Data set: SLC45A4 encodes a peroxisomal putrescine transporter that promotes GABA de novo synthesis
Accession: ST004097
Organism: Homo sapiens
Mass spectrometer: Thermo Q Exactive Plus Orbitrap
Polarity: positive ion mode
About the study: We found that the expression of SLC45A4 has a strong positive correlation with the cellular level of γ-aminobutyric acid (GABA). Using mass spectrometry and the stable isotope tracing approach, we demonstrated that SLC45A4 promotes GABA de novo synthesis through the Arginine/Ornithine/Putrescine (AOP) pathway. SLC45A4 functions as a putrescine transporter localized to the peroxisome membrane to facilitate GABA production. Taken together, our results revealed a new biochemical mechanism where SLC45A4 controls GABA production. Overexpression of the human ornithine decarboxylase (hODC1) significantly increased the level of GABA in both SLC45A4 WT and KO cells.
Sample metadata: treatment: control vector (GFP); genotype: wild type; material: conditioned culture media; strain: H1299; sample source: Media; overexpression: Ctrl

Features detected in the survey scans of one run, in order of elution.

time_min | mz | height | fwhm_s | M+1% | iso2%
1.49 | 163.100 | 5.0e4 | 14 | - | -
1.50 | 144.102 | 9.9e4 | 19 | - | -
1.50 | 180.102 | 9.3e4 | 23 | - | -
1.50 | 100.051 | 6.3e4 | 35 | - | -
1.50 | 433.284 | 4.6e4 | 6 | - | -
1.50 | 75.101 | 5.2e4 | 28 | - | -
1.51 | 96.056 | 4.7e4 | 22 | - | -
1.51 | 322.213 | 6.9e4 | 26 | - | -
1.51 | 111.067 | 6.1e4 | 28 | - | -
1.51 | 161.165 | 5.3e4 | 21 | - | -
1.51 | 139.087 | 5.2e4 | 12 | - | -
1.51 | 140.046 | 4.8e4 | 16 | - | -
1.51 | 94.066 | 4.5e4 | 9 | - | -
1.52 | 226.034 | 4.5e4 | 9 | - | -
1.53 | 75.045 | 1.1e5 | 18 | - | -
1.53 | 224.128 | 9.5e4 | 21 | - | -
1.53 | 201.073 | 9.3e4 | 77 | - | -
1.53 | 175.097 | 5.0e4 | 26 | - | -
1.54 | 723.513 | 6.8e4 | 18 | - | -
1.54 | 117.030 | 5.1e4 | 17 | - | -
1.54 | 140.082 | 4.7e4 | 12 | - | -
1.54 | 138.030 | 4.7e4 | 15 | - | -
1.55 | 162.907 | 1.8e5 | 27 | - | -
1.56 | 235.118 | 5.3e4 | 23 | - | -
1.57 | 203.934 | 7.2e4 | 28 | - | -
1.57 | 183.102 | 5.1e4 | 36 | - | -
1.59 | 183.052 | 5.1e4 | 36 | - | -
1.60 | 254.124 | 5.6e4 | 40 | - | -
1.61 | 647.459 | 1.2e5 | 18 | 52 | -
1.61 | 169.127 | 5.5e4 | 28 | - | -
1.64 | 202.144 | 4.6e4 | 30 | - | -
1.64 | 610.932 | 2.1e5 | 5 | 33 | -
1.64 | 593.906 | 8.4e4 | 3 | - | -
1.64 | 685.849 | 6.1e4 | 6 | - | -
1.65 | 616.941 | 5.4e4 | 2 | - | -
1.65 | 570.904 | 5.0e4 | 4 | - | -
1.65 | 592.940 | 4.5e4 | 4 | - | -
1.65 | 612.960 | 8.5e4 | 8 | - | -
1.66 | 587.928 | 1.2e5 | 8 | - | -
1.66 | 74.061 | 7.3e4 | 36 | - | -
1.66 | 630.934 | 5.1e4 | 6 | - | -
1.67 | 73.029 | 4.7e4 | 21 | - | -
1.68 | 247.885 | 4.5e4 | 17 | - | -
1.69 | 257.080 | 4.8e4 | 17 | - | -
1.70 | 342.239 | 5.0e4 | 22 | - | -
1.71 | 261.110 | 1.8e5 | 98 | - | -
1.72 | 385.278 | 4.7e4 | 19 | - | -
1.73 | 222.170 | 4.5e4 | 3 | - | -
1.74 | 593.906 | 9.8e4 | 2 | - | -
1.74 | 393.298 | 4.5e4 | 12 | - | -
1.74 | 567.942 | 2.7e5 | 3 | 21 | -
1.74 | 610.932 | 2.0e5 | 3 | 42 | -
1.74 | 577.873 | 1.2e5 | 3 | - | -
1.74 | 526.911 | 8.5e4 | 11 | - | -
1.74 | 564.890 | 4.8e4 | 2 | - | -
1.74 | 583.896 | 4.8e4 | 3 | - | -
1.74 | 107.071 | 4.8e4 | 33 | - | -
1.74 | 457.304 | 4.5e4 | 2 | - | -
1.75 | 612.941 | 2.8e5 | 3 | 39 | -
1.75 | 478.861 | 2.6e5 | 3 | - | -
1.75 | 556.886 | 2.6e5 | 3 | - | -
1.75 | 214.988 | 2.5e5 | 3 | - | -
1.75 | 495.869 | 2.5e5 | 2 | - | -
1.75 | 540.890 | 2.3e5 | 3 | - | -
1.75 | 586.963 | 2.0e5 | 3 | - | -
1.75 | 509.885 | 1.7e5 | 3 | - | -
1.75 | 591.938 | 1.6e5 | 3 | - | -
1.75 | 591.888 | 1.4e5 | 3 | - | -
1.75 | 586.932 | 1.2e5 | 3 | - | -
1.75 | 617.887 | 1.1e5 | 3 | - | -
1.75 | 256.014 | 1.1e5 | 3 | - | -
1.75 | 668.823 | 1.1e5 | 2 | - | -
1.75 | 533.887 | 1.0e5 | 3 | - | -
1.75 | 616.918 | 9.6e4 | 2 | - | -
1.75 | 596.915 | 9.3e4 | 2 | - | -
1.75 | 685.849 | 7.5e4 | 2 | - | -
1.75 | 657.945 | 7.4e4 | 3 | - | -
1.75 | 600.923 | 7.2e4 | 5 | - | -
1.75 | 612.960 | 6.4e4 | 2 | - | -
1.75 | 582.899 | 5.5e4 | 2 | - | -
1.75 | 304.903 | 5.3e4 | 2 | - | -
1.75 | 493.874 | 4.8e4 | 2 | - | -
1.75 | 401.207 | 1.7e5 | 35 | - | -
1.75 | 529.922 | 9.9e4 | 4 | - | -
1.75 | 345.931 | 5.1e4 | 2 | - | -
1.77 | 488.395 | 6.6e4 | 20 | - | -
1.80 | 254.005 | 1.4e5 | 22 | - | -
1.80 | 230.989 | 9.9e4 | 24 | - | -
1.81 | 233.005 | 5.2e4 | 11 | - | -
1.82 | 264.061 | 1.2e5 | 21 | - | -
1.82 | 438.379 | 8.2e4 | 29 | - | -
1.82 | 301.056 | 4.7e4 | 18 | - | -
1.83 | 247.034 | 1.2e5 | 21 | - | -
1.83 | 424.364 | 5.6e4 | 15 | - | -
1.83 | 308.280 | 1.6e5 | 25 | - | -
1.83 | 269.016 | 1.4e5 | 22 | - | -
1.83 | 390.046 | 5.3e4 | 11 | - | -
1.83 | 153.103 | 4.5e4 | 19 | - | -
1.84 | 388.342 | 1.5e5 | 24 | - | -
1.84 | 333.335 | 6.5e4 | 9 | - | -
